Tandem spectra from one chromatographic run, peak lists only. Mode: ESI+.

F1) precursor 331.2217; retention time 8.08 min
peak_mz	rel_int [%]
77.0356	4
95.0815	3
97.0613	2
105.0286	71
105.8826	2
106.0326	3
109.0985	2
121.0921	2
147.1210	2
149.0556	100
150.0584	10
166.1619	3
237.0665	2
238.0936	2

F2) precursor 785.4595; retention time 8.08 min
peak_mz	rel_int [%]
173.0925	3
177.1106	3
215.1653	3
244.1303	3
337.1036	100
338.1062	22
471.3417	57
471.5339	3
472.3441	13
473.3493	3
505.2719	2
609.3044	3
636.7052	3
693.9448	3

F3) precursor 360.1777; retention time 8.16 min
peak_mz	rel_int [%]
77.0306	2
105.0295	100
106.0186	2
106.0356	8
108.0869	2
119.0978	2
133.1006	2
151.0567	2
163.0711	31
164.0767	10
299.2353	2
300.1929	2
301.1989	2
351.2121	2

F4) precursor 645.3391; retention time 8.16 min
peak_mz	rel_int [%]
149.0566	14
150.0619	4
163.1450	3
164.9169	3
305.1624	4
331.2217	27
332.2254	6
333.2788	7
335.2124	4
335.2751	4
337.1026	100
338.1075	9
365.1281	4
641.9219	9

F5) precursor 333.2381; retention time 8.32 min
peak_mz	rel_int [%]
81.0677	2
95.0426	2
104.9872	2
105.0287	100
106.0301	2
121.0988	2
145.0603	3
149.0562	94
149.1686	2
150.0578	19
152.0609	2
163.1123	2
172.9536	2
331.2365	2

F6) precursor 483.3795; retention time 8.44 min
peak_mz	rel_int [%]
138.0936	6
140.0612	5
158.1015	6
165.0865	12
175.1055	6
180.8909	5
223.0545	7
279.2131	5
337.1032	43
394.3196	5
453.3783	6
471.1609	6
481.2601	6
483.3792	100

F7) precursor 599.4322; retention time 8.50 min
peak_mz	rel_int [%]
109.0946	7
140.0660	6
227.1333	7
235.2072	6
303.2096	11
319.1909	27
321.0889	6
321.2253	56
322.2243	9
337.2021	100
338.2075	11
339.2372	41
355.2145	23
357.2413	23

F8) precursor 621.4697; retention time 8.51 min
peak_mz	rel_int [%]
148.1158	1
191.1230	1
279.2322	1
307.2215	5
321.2268	2
337.0985	4
337.2330	31
338.1048	1
338.2376	8
339.2434	2
365.1358	1
366.1439	1
619.4206	1
621.4693	100

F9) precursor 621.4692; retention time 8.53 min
peak_mz	rel_int [%]
117.0853	1
175.1237	1
233.1656	1
279.0533	1
281.2322	1
307.2203	4
308.2277	1
309.1961	1
337.1022	1
337.2340	39
338.2385	3
339.2344	1
432.2443	1
621.4688	100

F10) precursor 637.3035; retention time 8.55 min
peak_mz	rel_int [%]
147.1111	8
239.0391	6
325.2080	8
337.0225	32
337.1060	6
393.0835	30
394.0850	5
469.1176	11
525.1790	47
526.1827	11
581.2411	100
582.2471	37
583.2475	8
637.3056	23

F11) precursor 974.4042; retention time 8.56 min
peak_mz	rel_int [%]
336.9887	1
337.1014	100
337.1955	1
337.2364	1
337.2646	1
337.2966	1
338.1042	24
338.2309	1
339.1086	3
345.1991	1
637.3065	1
659.2804	11
660.2897	5
661.2950	1

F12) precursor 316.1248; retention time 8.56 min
peak_mz	rel_int [%]
77.0309	11
93.0667	6
105.0289	100
105.1100	3
106.0321	10
117.0644	4
136.0861	4
149.0343	5
149.0554	65
150.0595	11
180.9525	6
191.1670	4
213.1116	4
278.1387	4

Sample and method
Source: Mus musculus
Instrument: maXis
Strain: C57BL/6NHsd
Material: feces
Dataset: Letrozole Treated Mice Fecal Metabolome
